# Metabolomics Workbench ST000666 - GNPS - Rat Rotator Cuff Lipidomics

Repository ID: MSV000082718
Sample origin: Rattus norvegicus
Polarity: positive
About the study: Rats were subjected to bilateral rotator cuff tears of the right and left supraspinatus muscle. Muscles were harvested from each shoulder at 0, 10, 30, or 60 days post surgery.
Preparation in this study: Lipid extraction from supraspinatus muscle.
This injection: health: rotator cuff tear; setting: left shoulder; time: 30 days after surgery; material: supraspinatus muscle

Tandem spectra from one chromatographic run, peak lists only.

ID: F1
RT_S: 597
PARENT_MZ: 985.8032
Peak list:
645.491 2%; 651.521 3%; 900.716 3%; 925.727 29%; 932.772 3%;
949.734 100%; 985.797 18%

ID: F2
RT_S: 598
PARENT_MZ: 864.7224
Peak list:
197.080 29%; 198.084 6%; 263.237 2%; 533.459 22%; 535.472 70%;
547.474 15%; 559.472 17%; 561.488 63%; 573.490 46%; 575.502 20%;
577.516 6%; 587.503 12%; 601.521 17%; 782.616 2%; 815.714 7%;
818.711 2%; 832.677 4%; 832.743 100%; 846.682 4%; 861.966 2%

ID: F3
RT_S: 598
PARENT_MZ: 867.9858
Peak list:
197.080 10%; 198.083 2%; 535.469 5%; 547.469 2%; 561.488 4%;
573.491 3%; 577.526 3%; 832.742 11%; 846.685 3%; 864.700 100%

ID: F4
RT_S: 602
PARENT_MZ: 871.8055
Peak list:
243.211 3%; 261.221 7%; 262.225 4%; 263.237 3%; 269.227 3%;
287.238 5%; 313.274 8%; 314.277 4%; 337.274 4%; 339.290 3%;
523.471 8%; 524.474 9%; 548.476 3%; 549.489 34%; 550.492 50%;
571.473 14%; 572.477 27%; 573.490 48%; 574.492 83%; 575.505 47%;
576.507 84%; 577.520 9%; 578.524 15%; 597.489 46%; 598.492 90%;
599.505 17%; 600.508 36%; 601.519 8%; 602.524 16%; 604.539 6%;
625.519 6%; 626.524 16%; 836.724 15%; 853.732 28%; 854.735 100%;
869.002 9%

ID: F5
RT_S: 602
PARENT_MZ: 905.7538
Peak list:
239.236 1%; 243.213 1%; 261.222 2%; 263.236 1%; 311.257 1%;
313.275 2%; 314.276 1%; 337.275 1%; 338.279 1%; 339.290 1%;
523.472 2%; 524.475 3%; 548.476 1%; 549.486 9%; 550.490 16%;
571.472 4%; 572.477 7%; 573.490 15%; 574.491 30%; 575.503 19%;
576.508 30%; 577.514 3%; 578.522 4%; 597.488 14%; 598.493 30%;
599.503 5%; 600.508 12%; 601.521 2%; 602.524 5%; 604.538 2%;
625.518 2%; 626.525 4%; 836.726 3%; 854.732 13%; 871.756 23%;
905.752 100%

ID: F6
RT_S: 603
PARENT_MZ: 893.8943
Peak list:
263.237 2%; 337.275 3%; 575.507 3%; 585.485 14%; 587.503 100%;
589.517 7%; 597.487 3%; 599.505 55%; 601.519 12%; 867.740 22%;
884.772 46%

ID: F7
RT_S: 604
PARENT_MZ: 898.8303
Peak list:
263.237 3%; 287.237 3%; 314.267 2%; 337.274 3%; 338.278 3%;
339.288 3%; 340.294 2%; 549.484 5%; 550.491 8%; 551.497 7%;
574.492 3%; 575.502 14%; 576.508 32%; 577.511 29%; 587.504 8%;
597.488 9%; 598.492 26%; 599.500 61%; 600.508 76%; 601.512 94%;
602.523 26%; 603.527 27%; 604.537 3%; 605.542 4%; 623.502 3%;
624.508 11%; 625.512 15%; 626.523 8%; 627.527 13%; 653.543 3%;
863.741 9%; 880.747 6%; 881.752 100%; 884.772 6%; 893.710 5%;
895.933 6%

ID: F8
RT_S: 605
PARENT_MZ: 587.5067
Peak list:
427.372 4%; 429.086 2%; 445.369 16%; 521.354 3%; 521.456 100%;
587.503 58%

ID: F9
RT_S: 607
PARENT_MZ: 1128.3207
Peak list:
927.740 13%; 934.783 10%; 977.756 100%; 1128.325 8%

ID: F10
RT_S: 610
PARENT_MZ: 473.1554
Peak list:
149.094 2%; 163.111 5%; 165.090 21%; 175.111 2%; 177.089 4%;
191.106 3%; 195.035 38%; 205.121 5%; 219.138 3%; 237.083 47%;
359.291 2%; 371.053 6%; 429.373 100%

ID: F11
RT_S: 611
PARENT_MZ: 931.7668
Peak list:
561.483 3%; 563.503 7%; 575.498 5%; 577.519 5%; 589.520 18%;
601.518 6%; 611.506 7%; 613.519 7%; 623.502 8%; 625.517 6%;
637.519 5%; 649.527 3%; 651.535 7%; 893.764 12%; 903.747 90%;
910.789 100%; 931.775 81%

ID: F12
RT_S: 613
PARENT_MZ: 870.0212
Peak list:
263.237 4%; 265.252 3%; 561.488 87%; 563.503 100%; 573.488 11%;
575.503 45%; 577.514 2%; 587.504 42%; 589.518 19%; 601.519 79%;
603.537 4%; 843.743 7%; 860.770 27%

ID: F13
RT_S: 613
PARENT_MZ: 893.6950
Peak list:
561.486 31%; 563.502 40%; 573.485 4%; 575.507 20%; 577.518 5%;
578.522 2%; 587.501 15%; 589.516 13%; 599.510 4%; 601.519 31%;
611.505 2%; 613.518 2%; 623.501 3%; 851.747 6%; 860.767 10%;
869.750 100%; 875.766 3%; 876.733 3%; 890.915 3%

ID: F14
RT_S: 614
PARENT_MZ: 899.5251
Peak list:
261.222 2%; 263.238 4%; 265.254 2%; 337.275 3%; 339.291 3%;
575.505 7%; 576.508 7%; 597.489 6%; 598.493 6%; 599.503 65%;
600.507 55%; 601.518 100%; 602.522 72%; 603.536 15%; 604.538 14%;
625.520 7%; 626.523 8%; 864.754 6%; 881.761 13%; 882.764 49%;
896.942 3%

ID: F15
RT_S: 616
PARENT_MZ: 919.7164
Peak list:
263.237 3%; 573.489 3%; 575.505 4%; 587.505 48%; 589.520 100%;
591.536 3%; 599.504 40%; 601.520 45%; 603.533 4%; 613.520 3%;
615.537 4%; 869.764 7%; 886.785 9%; 919.724 69%

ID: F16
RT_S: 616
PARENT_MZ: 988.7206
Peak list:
577.511 2%; 599.499 2%; 628.535 2%; 629.540 2%; 903.742 12%;
910.779 3%; 927.745 100%; 988.716 11%

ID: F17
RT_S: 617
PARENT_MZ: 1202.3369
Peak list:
221.084 2%; 225.042 1%; 239.094 1%; 281.051 3%; 295.103 1%;
299.061 2%; 341.018 1%; 355.069 9%; 359.029 1%; 369.123 1%;
415.036 1%; 429.089 11%; 503.107 6%; 577.133 1%; 628.537 1%;
630.542 1%; 651.144 1%; 671.494 1%; 827.718 1%; 903.740 16%;
927.744 25%; 930.765 1%; 988.724 10%; 988.800 1%; 988.833 2%;
988.901 1%; 1185.312 3%; 1198.526 1%; 1202.341 100%

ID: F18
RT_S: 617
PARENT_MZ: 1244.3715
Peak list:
299.061 3%; 355.071 7%; 429.089 11%; 503.108 6%; 903.757 4%;
927.750 7%; 1185.318 3%; 1202.340 100%; 1244.363 12%

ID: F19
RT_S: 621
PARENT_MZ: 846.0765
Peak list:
245.228 2%; 263.238 3%; 313.273 3%; 319.271 2%; 339.301 3%;
549.487 52%; 551.505 40%; 575.504 61%; 577.527 7%; 603.523 3%;
625.516 53%; 649.492 5%; 651.539 88%; 813.728 7%; 831.575 3%;
831.746 100%

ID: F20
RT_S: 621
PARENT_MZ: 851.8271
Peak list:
549.486 8%; 550.487 6%; 551.499 17%; 552.505 30%; 553.509 41%;
554.513 28%; 575.504 17%; 576.507 51%; 577.510 100%; 578.514 82%;
579.527 8%; 580.530 7%; 605.545 3%; 606.546 3%; 625.516 5%;
651.531 11%; 831.746 12%; 834.757 3%; 849.086 3%

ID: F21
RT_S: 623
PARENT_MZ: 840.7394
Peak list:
239.237 2%; 535.469 3%; 537.489 63%; 549.492 11%; 551.504 15%;
563.503 100%; 565.519 8%; 577.521 66%; 591.536 6%; 836.772 75%

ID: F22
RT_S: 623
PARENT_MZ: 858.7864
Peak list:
261.221 3%; 265.256 2%; 289.247 2%; 313.274 7%; 314.273 2%;
339.293 2%; 527.484 14%; 528.484 5%; 537.488 4%; 545.492 11%;
546.495 5%; 551.501 5%; 563.506 6%; 573.490 10%; 574.491 5%;
575.505 19%; 576.507 11%; 577.521 25%; 578.522 9%; 579.531 7%;
601.519 100%; 602.523 53%; 603.525 2%; 836.771 12%; 839.756 24%;
840.757 34%; 855.084 3%; 856.034 2%

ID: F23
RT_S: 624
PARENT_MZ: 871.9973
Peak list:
527.473 3%; 528.480 2%; 575.508 2%; 576.498 2%; 577.521 3%;
578.521 4%; 601.521 13%; 602.523 16%; 839.748 3%; 840.757 9%;
857.759 50%; 858.765 100%

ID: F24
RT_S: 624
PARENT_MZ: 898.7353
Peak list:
203.178 2%; 287.236 4%; 313.264 8%; 339.290 3%; 551.503 30%;
575.505 3%; 577.518 44%; 579.531 10%; 597.486 7%; 599.504 23%;
601.519 23%; 603.537 2%; 625.520 26%; 863.753 2%; 879.745 100%;
881.759 22%; 895.722 51%; 895.868 5%

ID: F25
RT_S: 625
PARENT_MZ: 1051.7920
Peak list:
195.035 26%; 941.830 27%; 955.774 100%; 1051.786 14%

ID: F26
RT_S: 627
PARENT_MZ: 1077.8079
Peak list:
195.035 65%; 603.535 8%; 627.533 4%; 629.551 11%; 631.567 8%;
649.524 4%; 653.552 3%; 655.568 4%; 675.536 5%; 677.553 8%;
679.568 5%; 703.567 2%; 959.806 11%; 976.835 100%; 1077.806 56%

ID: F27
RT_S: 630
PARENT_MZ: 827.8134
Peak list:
524.475 3%; 525.478 4%; 526.484 3%; 551.504 12%; 552.507 55%;
553.510 100%; 554.514 80%; 581.541 2%; 582.543 2%; 591.533 35%

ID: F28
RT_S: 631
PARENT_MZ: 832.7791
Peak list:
535.511 6%; 551.503 8%; 552.507 40%; 553.510 74%; 554.513 60%;
559.509 5%; 561.524 7%; 563.545 2%; 581.543 3%; 582.542 2%;
587.528 2%; 591.530 8%; 815.745 3%; 826.779 3%; 827.783 100%

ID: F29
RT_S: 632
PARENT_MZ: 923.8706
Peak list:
579.533 16%; 599.499 5%; 601.522 4%; 603.533 4%; 627.534 4%;
883.773 2%; 900.803 10%; 919.801 100%

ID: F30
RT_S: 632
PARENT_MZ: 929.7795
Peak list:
270.227 2%; 287.236 3%; 288.240 3%; 340.294 2%; 341.300 3%;
578.521 2%; 579.535 13%; 580.534 5%; 581.538 5%; 582.549 2%;
599.503 5%; 601.516 8%; 602.521 7%; 603.533 5%; 604.534 6%;
605.546 7%; 606.552 22%; 607.555 32%; 608.558 23%; 626.524 7%;
627.523 20%; 628.529 15%; 629.543 18%; 630.548 24%; 631.566 4%;
632.569 8%; 654.555 3%; 655.558 5%; 656.562 4%; 894.801 2%;
900.805 8%; 912.802 29%; 919.778 100%; 923.750 93%

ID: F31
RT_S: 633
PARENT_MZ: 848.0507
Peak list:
287.273 3%; 369.351 100%; 550.520 2%; 551.503 32%; 577.521 21%;
653.532 5%; 673.591 4%; 690.587 3%; 690.618 18%; 833.762 33%

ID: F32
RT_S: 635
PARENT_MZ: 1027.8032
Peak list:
195.036 12%; 601.525 2%; 603.537 8%; 629.554 8%; 631.568 6%;
651.538 9%; 653.559 3%; 657.577 6%; 677.550 5%; 679.567 13%;
681.580 4%; 908.776 37%; 943.808 2%; 957.722 2%; 957.788 21%;
957.851 2%; 961.822 10%; 961.858 3%; 978.848 100%; 993.760 21%;
993.865 29%

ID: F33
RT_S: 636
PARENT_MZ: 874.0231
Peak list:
265.251 2%; 537.491 4%; 549.483 4%; 551.502 6%; 563.501 16%;
565.520 85%; 576.511 3%; 577.520 92%; 579.539 3%; 591.536 100%;
593.551 4%; 603.530 2%; 605.553 13%; 864.804 92%

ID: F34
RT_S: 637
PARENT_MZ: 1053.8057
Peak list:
195.035 18%; 601.517 3%; 603.535 4%; 605.551 2%; 943.846 13%;
983.793 100%; 1053.802 14%

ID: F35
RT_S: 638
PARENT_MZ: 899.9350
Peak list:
265.252 3%; 563.504 4%; 575.501 18%; 577.518 21%; 589.519 21%;
591.535 100%; 593.549 24%; 599.504 3%; 600.511 8%; 601.521 7%;
602.522 13%; 603.535 62%; 605.552 9%; 617.551 35%; 619.565 3%;
631.565 3%; 882.761 5%; 890.803 14%

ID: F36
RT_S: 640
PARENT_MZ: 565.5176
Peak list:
195.036 10%; 310.998 3%; 329.008 5%; 369.351 6%; 371.053 38%;
563.539 100%; 565.523 55%

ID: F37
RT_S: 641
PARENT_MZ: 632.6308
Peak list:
195.035 18%; 264.267 8%; 310.999 4%; 329.007 9%; 353.049 3%;
369.351 5%; 371.055 52%; 563.476 3%; 563.536 100%; 565.090 4%;
565.521 86%; 632.632 18%

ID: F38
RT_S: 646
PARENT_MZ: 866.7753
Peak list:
411.049 3%; 537.526 4%; 551.504 21%; 561.526 28%; 563.539 68%;
565.517 30%; 565.563 3%; 575.506 11%; 577.517 2%; 579.536 64%;
587.542 60%; 589.553 12%; 593.550 54%; 601.521 10%; 604.535 22%;
605.550 10%; 607.558 4%; 843.779 30%; 860.794 100%

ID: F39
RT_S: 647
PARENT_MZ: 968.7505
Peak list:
599.502 3%; 619.565 3%; 669.581 3%; 671.599 5%; 883.774 21%;
910.789 6%; 945.864 100%; 951.841 5%; 968.746 5%

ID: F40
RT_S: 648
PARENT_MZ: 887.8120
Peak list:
397.383 2%; 538.527 3%; 590.562 2%; 603.532 12%; 605.550 11%;
607.568 5%; 614.560 2%; 631.567 100%; 870.802 4%; 887.808 83%
